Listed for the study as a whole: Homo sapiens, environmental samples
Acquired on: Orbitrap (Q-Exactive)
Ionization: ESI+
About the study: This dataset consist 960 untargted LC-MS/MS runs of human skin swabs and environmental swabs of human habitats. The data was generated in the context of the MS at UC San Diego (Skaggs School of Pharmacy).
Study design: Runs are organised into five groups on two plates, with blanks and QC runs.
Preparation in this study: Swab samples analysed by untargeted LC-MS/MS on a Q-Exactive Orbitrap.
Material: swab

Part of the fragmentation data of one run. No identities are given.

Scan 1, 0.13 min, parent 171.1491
81.0709:28;83.0861:170;89.0724:784;93.0713:29;95.0865:28;97.1025:68;111.0456:75;111.0821:29;
139.0409:118;171.1517:999

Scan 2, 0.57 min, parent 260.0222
103.9571:113;121.9663:999;123.9645:334;131.9870:358;133.9851:120;144.9839:104;152.9889:78;175.0052:152;
176.0057:60;177.0038:54

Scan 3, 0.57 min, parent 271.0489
85.0298:81;95.0505:62;99.0455:105;116.1085:73;147.0347:84;155.0013:145;172.9910:67;173.0121:999;
191.0226:903;239.0928:72

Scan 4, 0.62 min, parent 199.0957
93.0703:539;95.0495:999;99.0444:925;135.0804:834;137.0596:579;139.0753:780;155.0701:592;163.0752:481;
181.0855:817;199.0945:929

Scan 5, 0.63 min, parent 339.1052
85.0296:24;95.0504:24;120.0821:32;123.0451:26;137.0609:24;167.0716:30;206.0954:90;207.0976:24;
261.1329:32;339.1050:999

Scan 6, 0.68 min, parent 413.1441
136.0512:70;148.0516:24;181.0527:31;221.0256:39;239.0370:116;246.1265:104;250.0840:36;251.0893:163;
282.1487:128;413.1412:999

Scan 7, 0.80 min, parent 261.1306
95.0504:11;109.0664:12;121.9677:11;149.0253:11;181.0882:12;199.0991:12;215.0591:23;233.0694:16;
244.1904:50;261.1307:999

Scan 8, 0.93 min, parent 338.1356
97.0294:13;99.0450:12;125.0978:22;143.1084:18;150.0682:49;206.0922:999;207.0956:126;215.0404:60;
257.1720:11;321.0634:53

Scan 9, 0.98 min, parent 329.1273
125.0962:199;187.0276:735;199.0670:483;205.0381:771;217.0744:999;235.0889:90;311.1222:416;312.1246:87;
313.1316:266;329.1314:530

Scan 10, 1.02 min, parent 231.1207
95.0508:90;97.0665:170;107.0873:99;111.0822:95;113.0616:106;121.9680:71;125.0980:76;130.1247:165;
215.0404:145;231.1243:999

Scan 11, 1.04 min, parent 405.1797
199.0639:362;217.0745:606;227.0588:202;227.0912:97;235.0890:75;245.0694:999;246.0731:138;263.0796:120;
341.1633:90;359.1739:92

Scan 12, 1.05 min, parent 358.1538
85.0298:72;114.0918:71;199.0640:367;217.0747:624;218.0816:61;227.0592:164;235.0856:75;245.0695:999;
246.0730:120;263.0801:118

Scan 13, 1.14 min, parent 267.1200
93.0713:20;95.0503:31;95.0870:21;99.0455:48;109.0663:33;111.0818:20;123.0822:25;136.0639:25;
209.0820:38;267.1198:999

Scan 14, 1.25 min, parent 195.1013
89.0602:513;107.0859:551;109.0650:450;135.0803:452;137.0596:544;149.0959:553;151.0754:392;177.0908:394;
179.0696:414;195.1040:999

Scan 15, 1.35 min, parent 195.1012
89.0602:325;107.0858:419;109.0651:280;135.0440:307;135.0821:336;137.0597:384;149.0959:458;151.0752:277;
177.0907:361;195.1040:999

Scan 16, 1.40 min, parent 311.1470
81.0348:34;109.0661:33;125.0611:30;139.0409:78;151.0391:374;253.1093:28;267.1238:54;293.1389:31;
295.0857:37;311.1458:999

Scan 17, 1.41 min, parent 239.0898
89.0601:308;95.0495:321;99.0444:340;109.0651:288;163.0775:313;179.0701:287;181.0859:349;193.0859:250;
221.0801:416;239.0889:999

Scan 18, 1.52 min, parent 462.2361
113.0599:84;135.0822:107;175.0777:103;175.1138:76;201.1271:111;203.1064:130;217.1226:85;247.1326:335;
265.1432:999;266.1467:185

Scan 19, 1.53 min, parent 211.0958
99.0445:356;105.0338:501;109.0651:544;123.0806:363;135.0804:425;149.0597:999;153.0910:590;167.0701:879;
193.0858:447;211.0947:501

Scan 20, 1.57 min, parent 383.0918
85.0295:54;123.0450:67;127.0405:164;171.1030:66;201.0451:52;234.1232:229;252.1339:904;257.0721:60;
282.0693:55;383.0923:999

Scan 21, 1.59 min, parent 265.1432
119.0857:623;135.0805:993;161.0961:588;165.0910:570;175.0753:999;175.1116:553;187.1116:672;201.1272:561;
203.1067:745;247.1325:700

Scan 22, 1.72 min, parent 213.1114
93.0704:383;95.0860:383;107.0858:520;135.0804:999;149.0961:384;153.0909:700;155.0702:434;167.0701:636;
195.1014:599;213.1099:664

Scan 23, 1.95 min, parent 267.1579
99.0444:536;109.0650:287;123.0804:324;125.0598:258;167.1064:262;191.1065:323;209.1170:654;211.0754:269;
249.1480:532;267.1610:999

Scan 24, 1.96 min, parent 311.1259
151.0390:47;211.0752:999;212.0785:177;225.0909:169;249.0907:46;251.1066:87;253.0856:222;254.0889:52;
269.1168:56;275.1060:97

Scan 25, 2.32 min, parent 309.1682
98.9757:92;99.0444:116;109.0650:83;123.0806:113;125.0962:147;136.0618:110;167.0698:110;189.1272:82;
291.1617:97;309.1722:999

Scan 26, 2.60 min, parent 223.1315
95.0495:197;99.0444:425;107.0857:204;109.0650:236;119.0857:215;121.1013:258;123.0805:354;149.0960:267;
207.1377:402;223.1305:999

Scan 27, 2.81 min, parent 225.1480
99.0444:382;109.1014:235;121.1013:170;123.0805:213;137.0960:299;149.0959:282;167.1065:241;207.1378:999;
208.1415:179;225.1462:561

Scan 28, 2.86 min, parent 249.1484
105.0702:298;107.0858:309;109.0651:307;123.0805:325;145.1012:373;163.1116:538;189.1273:291;191.1065:355;
231.1381:309;249.1510:999

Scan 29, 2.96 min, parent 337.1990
95.0495:149;99.0444:141;105.0338:118;107.0858:111;109.0650:147;123.0805:104;125.0963:137;135.0805:104;
153.0908:105;337.2039:999

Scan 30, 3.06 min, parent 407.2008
95.0495:74;99.0444:94;107.0857:65;109.0650:89;123.0804:68;125.0960:70;135.0803:62;251.1251:82;
389.1921:84;407.2019:999

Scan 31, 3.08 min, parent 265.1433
95.0495:340;99.0444:566;107.0858:305;109.0650:358;123.0805:323;205.1220:311;231.1375:307;247.1328:362;
249.1518:288;265.1417:999

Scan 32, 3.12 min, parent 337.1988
95.0494:71;99.0443:108;107.0858:78;109.0651:108;111.0807:66;123.0804:69;125.0962:82;135.0802:71;
153.0906:72;337.1976:999

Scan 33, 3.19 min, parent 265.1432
85.0653:578;93.0703:663;95.0495:478;99.0444:912;109.0650:536;123.0805:545;165.0908:836;247.1327:587;
249.1481:498;265.1464:999

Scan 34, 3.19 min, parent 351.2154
93.0703:76;95.0859:65;99.0444:125;107.0857:77;109.0650:95;123.0805:70;125.0962:75;153.0909:73;
333.2104:69;351.2199:999

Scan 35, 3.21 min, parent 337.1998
93.0703:82;95.0860:85;99.0444:128;101.0601:126;107.0857:82;109.0651:115;123.0806:86;125.0961:82;
153.0907:90;337.1978:999

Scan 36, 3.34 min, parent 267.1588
81.0704:524;95.0860:531;99.0444:773;107.0859:543;109.0650:513;123.0806:504;135.0804:487;209.1171:529;
249.1481:721;267.1575:999

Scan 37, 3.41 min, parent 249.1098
85.0654:970;93.0704:771;99.0445:858;105.0702:757;107.0495:999;107.0858:823;109.0652:859;123.0807:825;
145.1013:840;149.0961:821

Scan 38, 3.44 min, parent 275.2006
81.0705:388;95.0861:414;107.0859:370;109.0650:367;121.1015:443;123.0805:341;133.1012:380;147.1168:328;
176.0465:394;189.1274:999

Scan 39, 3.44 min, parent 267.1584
81.0705:592;93.0702:666;95.0859:623;99.0444:887;107.0859:734;121.1014:644;123.0806:637;209.1172:683;
249.1485:651;267.1618:999

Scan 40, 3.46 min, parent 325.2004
83.0496:919;86.0969:909;91.0547:852;95.0860:692;99.0444:749;107.0858:635;109.0651:712;123.0806:999;
125.0962:646;183.1015:972

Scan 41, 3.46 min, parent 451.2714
95.0496:31;99.0444:38;107.0858:30;109.0651:33;123.0808:31;125.0961:42;335.1818:44;393.2245:40;
433.2614:46;451.2691:999

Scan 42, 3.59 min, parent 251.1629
85.0653:170;93.0703:351;123.0805:212;125.0961:233;133.1011:311;151.1116:220;169.1220:155;175.1115:157;
233.1530:128;251.1617:999

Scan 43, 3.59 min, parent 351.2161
99.0444:164;101.0601:155;107.0859:137;109.0650:134;149.0962:133;183.1017:170;209.1168:139;293.1740:189;
333.2048:165;351.2140:999

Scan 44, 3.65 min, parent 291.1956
93.0703:411;95.0860:488;99.0444:531;107.0858:573;109.0650:483;119.0858:623;123.0806:463;145.1013:426;
149.0962:469;291.1997:999

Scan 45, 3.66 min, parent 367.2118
93.0704:96;95.0495:94;95.0860:114;99.0444:188;101.0601:797;107.0858:114;109.0650:95;123.0804:113;
125.0961:109;367.2091:999

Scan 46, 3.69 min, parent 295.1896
93.0702:898;95.0859:891;99.0445:933;107.0858:946;109.0651:993;123.0806:925;125.0960:825;127.0753:934;
153.0909:829;209.1172:999

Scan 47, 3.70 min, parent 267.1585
81.0704:731;93.0703:745;95.0859:943;99.0444:699;107.0857:728;109.0649:676;111.0807:813;209.1168:907;
249.1479:869;267.1616:999

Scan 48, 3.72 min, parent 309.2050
99.0444:650;109.0650:310;123.0806:292;125.0962:258;127.1117:364;163.1116:242;205.1221:999;223.1327:772;
291.1945:629;309.2089:501

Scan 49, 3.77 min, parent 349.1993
93.0703:92;95.0870:72;99.0445:131;107.0859:91;109.0651:96;125.0978:125;149.0964:79;175.0757:123;
333.2109:109;349.1983:999

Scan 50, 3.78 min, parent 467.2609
95.0870:566;97.0652:499;99.0445:999;107.0859:579;109.0651:542;123.0443:592;123.0806:655;125.0961:870;
161.0983:567;251.1253:816

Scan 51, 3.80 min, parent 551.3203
95.0869:72;104.1073:196;107.0870:80;123.0804:86;125.0978:93;137.0600:105;167.0722:72;184.0732:455;
533.3109:88;551.3193:999

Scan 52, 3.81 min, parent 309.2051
99.0445:863;107.0858:768;109.1014:748;123.0806:805;125.0962:811;127.1118:699;149.0960:593;205.1223:578;
291.1947:999;309.2091:712

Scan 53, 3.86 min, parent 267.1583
81.0704:178;93.0702:170;95.0859:217;99.0443:221;107.0858:218;121.1012:172;123.0805:177;209.1167:281;
249.1481:206;267.1563:999

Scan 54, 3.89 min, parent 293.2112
81.0704:828;93.0703:808;95.0860:999;99.0444:871;107.0859:973;121.1012:772;123.0806:769;125.0962:762;
127.1118:745;151.1116:863

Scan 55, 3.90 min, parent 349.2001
81.0704:196;93.0703:169;95.0859:162;99.0445:293;107.0858:198;109.0651:271;109.1014:206;123.0808:188;
173.1173:206;349.1989:999

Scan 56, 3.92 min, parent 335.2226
93.0705:284;95.0859:269;99.0444:348;107.0858:272;119.0857:282;123.0807:300;125.0960:246;145.1009:274;
151.1115:238;335.2246:999

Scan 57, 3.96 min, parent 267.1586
81.0705:395;95.0858:393;99.0443:579;107.0858:419;109.0652:367;191.1066:341;209.1175:607;231.1377:398;
249.1484:633;267.1612:999

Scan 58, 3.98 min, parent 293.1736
93.0703:764;95.0860:983;99.0444:997;107.0858:999;123.0806:866;125.0961:595;127.1119:722;147.1167:674;
149.0960:614;293.1772:951

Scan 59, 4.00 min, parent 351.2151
93.0704:101;95.0860:155;99.0445:164;107.0859:153;109.0652:112;111.0808:100;123.0806:111;125.0961:99;
183.1037:92;351.2141:999

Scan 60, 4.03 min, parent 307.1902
93.0703:601;95.0860:542;99.0445:795;107.0872:547;109.0652:612;123.0807:715;135.0823:554;289.1848:535;
291.2001:659;307.1942:999

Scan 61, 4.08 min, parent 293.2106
93.0703:474;95.0496:718;95.0860:535;99.0444:456;107.0858:539;121.1013:417;149.0960:459;151.1119:602;
209.1171:999;275.2050:422

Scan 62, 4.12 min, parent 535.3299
95.0864:44;107.0857:50;123.0804:51;125.0961:70;135.0813:46;137.0592:52;227.1275:63;335.1827:50;
517.3188:46;535.3274:999

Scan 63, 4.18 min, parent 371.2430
81.0705:128;83.0862:107;97.1016:201;107.0858:154;109.1015:429;125.0962:217;173.1175:174;199.1357:113;
229.1431:155;371.2408:999

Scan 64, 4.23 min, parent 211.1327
83.0498:180;83.0869:183;99.0444:310;105.0338:600;111.0443:732;135.1168:169;149.0596:999;153.0930:224;
193.1222:197;211.1359:583

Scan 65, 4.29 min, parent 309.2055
81.0704:404;93.0703:476;95.0859:510;99.0444:999;99.0808:392;107.0858:511;109.1014:417;123.0820:397;
291.1947:704;309.2097:740

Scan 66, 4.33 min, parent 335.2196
81.0705:800;93.0703:744;95.0859:815;107.0860:999;109.0653:816;119.0859:909;123.0807:697;125.0961:949;
151.1120:745;317.2149:880

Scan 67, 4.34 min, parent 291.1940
93.0704:745;95.0859:758;99.0444:840;107.0857:810;109.0663:799;119.0871:725;135.0806:672;149.0960:867;
151.1117:680;275.2048:999

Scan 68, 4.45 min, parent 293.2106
81.0704:657;93.0703:820;95.0859:679;99.0455:584;99.0819:555;107.0858:735;119.0871:538;123.0821:593;
125.0977:999;151.1116:563

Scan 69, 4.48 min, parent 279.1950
81.0705:977;93.0713:697;95.0496:560;95.0859:982;99.0444:934;107.0859:633;109.0651:670;109.1015:537;
149.0233:999;151.1119:663

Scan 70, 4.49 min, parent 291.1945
81.0704:881;95.0858:807;107.0858:945;109.0650:846;121.1013:883;123.0806:904;135.0804:914;151.1117:908;
273.1850:845;275.2045:999

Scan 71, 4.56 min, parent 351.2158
81.0712:233;93.0713:328;95.0869:246;99.0809:299;107.0859:312;109.1027:231;119.0857:235;125.0962:226;
133.1028:206;351.2144:999

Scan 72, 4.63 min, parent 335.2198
81.0703:204;85.0653:190;93.0703:182;95.0859:250;107.0859:251;109.0648:175;125.0962:344;149.0960:174;
317.2152:232;335.2187:999

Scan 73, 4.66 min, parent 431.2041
81.0340:29;83.0496:23;105.0702:26;107.0858:29;111.0442:36;129.0546:36;133.0648:999;134.0681:106;
151.0753:27;297.1326:44

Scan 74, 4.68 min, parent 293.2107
81.0704:766;93.0703:832;95.0860:869;99.0808:558;107.0858:821;109.1015:718;121.1012:735;125.0962:596;
151.1116:999;275.2045:686

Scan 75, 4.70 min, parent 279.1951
81.0704:908;93.0703:684;95.0860:999;107.0858:560;109.0652:559;109.1015:485;121.1014:754;135.1167:435;
149.0231:714;279.1985:500

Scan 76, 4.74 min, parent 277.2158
81.0704:757;93.0703:891;95.0859:999;105.0701:673;107.0857:824;109.1015:607;119.0855:691;121.1013:892;
133.1012:584;149.0232:799

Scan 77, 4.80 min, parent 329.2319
81.0704:110;83.0860:70;93.0703:96;95.0860:102;97.1018:66;98.9845:73;107.0859:68;109.1015:97;
125.0961:93;329.2300:999

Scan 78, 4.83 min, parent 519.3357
81.0704:73;93.0702:59;95.0859:73;107.0858:76;109.0649:49;109.1015:53;121.1012:55;123.0807:49;
125.0962:69;519.3325:999

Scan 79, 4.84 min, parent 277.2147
81.0704:964;93.0703:736;95.0860:999;105.0702:659;107.0858:908;109.1015:552;121.1013:673;133.1013:550;
135.1184:627;149.0233:661

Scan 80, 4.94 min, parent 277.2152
81.0704:999;93.0703:857;95.0859:949;107.0858:918;109.1014:539;121.1012:700;135.1168:615;147.1166:472;
149.0232:522;181.1221:572

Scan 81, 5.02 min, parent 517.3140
81.0705:117;93.0703:89;95.0860:119;107.0858:120;109.1014:106;111.0807:88;121.1014:82;125.0961:113;
419.2395:86;517.3163:999

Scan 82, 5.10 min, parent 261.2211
93.0703:528;95.0859:425;107.0857:457;109.1014:485;121.1013:437;133.1012:551;147.1168:531;203.1792:999;
243.2103:878;261.2249:653

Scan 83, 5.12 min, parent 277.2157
79.0548:462;81.0705:640;93.0703:999;95.0860:684;107.0858:744;109.1015:434;121.1013:785;133.1012:384;
135.1169:877;149.1324:444

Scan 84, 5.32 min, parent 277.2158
79.0548:484;81.0704:999;93.0703:907;95.0859:794;107.0858:709;109.1014:467;121.1013:619;135.1169:581;
151.1116:500;179.1428:474

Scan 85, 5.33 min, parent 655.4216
81.0704:896;89.0602:897;93.0703:633;95.0859:987;107.0858:999;109.1015:978;121.1013:639;125.0961:713;
137.1324:834;149.0961:646

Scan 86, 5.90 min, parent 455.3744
81.0704:947;83.0861:467;95.0859:999;97.1016:879;107.0858:497;109.1014:599;111.0806:950;125.0961:650;
181.1224:404;455.3774:924

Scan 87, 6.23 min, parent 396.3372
85.1017:116;283.2101:106;297.2210:325;298.2292:113;311.2364:999;312.2413:579;313.2461:122;325.2525:360;
326.2575:281;396.3341:111

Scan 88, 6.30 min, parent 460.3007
85.1026:136;291.1049:220;335.2478:287;347.1685:384;361.1824:753;362.1921:143;375.1982:999;376.2026:391;
389.2137:291;390.2236:143

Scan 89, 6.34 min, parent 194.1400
85.0766:405;97.0764:395;110.0717:602;111.0920:770;112.0874:999;136.0869:871;149.0822:516;153.1133:640;
177.1131:566;194.1426:918

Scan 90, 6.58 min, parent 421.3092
85.1025:13;89.0610:20;180.9897:45;296.2419:27;309.1849:56;310.1924:15;357.2117:7;365.2472:196;
366.2502:62;421.3096:999

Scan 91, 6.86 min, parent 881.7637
81.0709:90;83.0865:58;85.1021:46;95.0869:113;97.1022:46;117.0926:100;577.5258:95;599.5174:120;
626.5330:47;881.7552:999

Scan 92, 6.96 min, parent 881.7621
81.0711:74;83.0868:51;95.0860:104;109.1026:69;577.5192:88;578.5359:54;599.5020:146;600.5170:53;
625.5269:77;881.7561:999

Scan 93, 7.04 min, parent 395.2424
158.9967:50;206.1196:59;303.2326:48;331.1819:65;349.1970:72;349.2335:356;350.2046:39;350.2427:83;
395.2407:999

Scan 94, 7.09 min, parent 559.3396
85.0770:31;127.0228:55;128.9241:51;149.0976:48;204.9575:88;222.9645:662;279.0268:999;280.0296:135;
281.0277:68;335.0886:179

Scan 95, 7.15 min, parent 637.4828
219.1023:128;233.1897:619;295.1743:256;349.2168:313;395.2288:203;451.2912:164;452.2970:177;563.4200:296;
619.4722:999;620.4758:556

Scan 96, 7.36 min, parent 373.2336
90.9771:784;193.0131:56;327.2262:999;328.2353:218;373.2382:314

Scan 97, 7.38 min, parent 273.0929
110.0723:50;124.0882:30;136.0873:43;146.9989:53;149.0832:34;150.1045:71;165.0104:83;167.0084:47;
174.0087:119;273.0941:999

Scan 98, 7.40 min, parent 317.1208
80.9492:150;82.9459:42;90.9780:79;91.9243:32;149.0613:33;151.0988:19;195.8022:18;271.1353:17;
317.1202:999

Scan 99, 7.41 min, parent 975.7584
81.0709:68;83.0867:74;90.9779:71;91.9250:78;309.2830:70;330.9869:64;625.5249:106;907.7708:999;
908.7776:806;909.7853:156

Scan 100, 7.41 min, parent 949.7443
90.9782:34;95.0870:54;461.3872:41;577.5237:75;599.5091:133;625.5259:89;881.7543:999;882.7565:683;
883.7840:171

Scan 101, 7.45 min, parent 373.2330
90.9771:646;289.2794:36;327.1927:80;327.2267:999;328.2298:242

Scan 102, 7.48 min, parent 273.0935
97.0771:22;112.0882:24;124.0884:26;149.0830:23;150.1044:73;165.0088:46;174.0109:77;176.0087:26;
233.0785:26;273.0940:999

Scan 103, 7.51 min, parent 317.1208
80.9484:164;82.9459:21;90.9777:45;112.0882:18;124.0876:23;149.0613:84;150.0645:31;204.1258:18;
301.1845:26;317.1203:999

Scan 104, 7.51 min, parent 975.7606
81.0708:68;83.0866:66;95.0867:62;309.2817:66;603.5451:92;625.5295:170;626.5314:69;907.7704:999;
908.7713:730;909.7949:181

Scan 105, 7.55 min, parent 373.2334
82.8747:45;85.0774:43;90.9771:885;91.9257:69;201.2116:42;260.9108:41;298.0957:45;327.2265:999;
328.2355:261;373.2387:251

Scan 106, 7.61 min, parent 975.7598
81.0709:71;95.0868:58;97.1022:52;309.2829:61;603.5408:80;625.5251:197;907.7711:999;908.7744:762;
909.7917:84;969.1618:46

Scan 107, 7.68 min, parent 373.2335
90.9770:751;207.7581:34;225.0613:32;279.7202:38;327.1924:63;327.2263:999;328.2312:274;373.2380:186

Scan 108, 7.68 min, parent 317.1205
80.9491:195;82.9458:29;110.0719:23;115.1279:19;149.0616:25;180.1105:17;196.8661:19;271.1216:23;
277.1154:18;317.1202:999

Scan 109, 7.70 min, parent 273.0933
110.0721:32;122.0725:24;124.0878:26;149.0837:26;150.1044:102;163.0991:43;165.0101:52;174.0102:46;
190.1108:23;273.0939:999

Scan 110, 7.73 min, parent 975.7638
81.0710:117;90.9777:70;226.9550:172;309.2828:125;603.5436:127;625.5275:144;626.5327:119;907.7725:999;
908.7758:836;909.7915:115

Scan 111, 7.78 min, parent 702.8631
90.9771:408;158.9639:447;226.9199:34;226.9301:46;226.9513:999;227.9578:35;294.9384:71;296.8701:31;
362.9259:184;430.9136:48

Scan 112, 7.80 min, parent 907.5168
226.9529:91;283.0185:777;286.9938:59;415.2268:66;611.4736:72;629.4866:203;630.4887:76;647.4843:999;
648.4921:319;907.5192:344

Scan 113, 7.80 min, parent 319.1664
149.0721:28;184.8888:209;216.8510:16;234.8634:32;237.1151:15;252.8786:17;256.8476:18;274.8550:109;
278.1439:17;319.1659:999

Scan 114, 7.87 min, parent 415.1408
89.0609:293;246.9088:270;248.9036:299;266.9154:292;317.0565:999;352.8603:407;374.1153:609;375.1242:284;
376.1205:350;415.1402:532

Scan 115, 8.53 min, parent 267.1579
99.0451:93;189.1294:70;216.8906:448;220.9075:62;234.9052:281;244.8855:999;245.8902:182;248.9034:64;
249.1516:100;267.1562:582

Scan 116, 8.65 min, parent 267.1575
95.0865:112;99.0450:143;123.0817:89;136.0632:107;209.1197:202;216.8906:558;220.9097:82;234.9048:291;
244.8859:999;267.1613:512

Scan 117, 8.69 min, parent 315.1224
105.0350:182;149.0596:999;150.0650:110;232.9314:12;248.9027:11;268.8948:11

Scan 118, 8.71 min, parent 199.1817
100.0772:262;128.9507:999;135.9453:354;140.0467:372;146.9612:746;153.9560:274;155.9765:274;158.9613:427;
194.9434:298;199.1810:358

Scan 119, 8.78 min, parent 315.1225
105.0338:204;149.0617:999;150.0631:112;221.1382:11;249.1914:10

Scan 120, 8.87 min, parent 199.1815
100.0761:305;128.9508:999;135.9453:345;140.0468:418;146.9612:684;155.9768:264;158.9634:360;177.9589:272;
194.9434:305;199.1805:374

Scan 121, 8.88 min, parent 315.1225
95.0504:10;102.0922:11;105.0350:198;106.0381:11;149.0596:999;150.0650:128;185.1382:10;194.2018:10;
272.7168:10
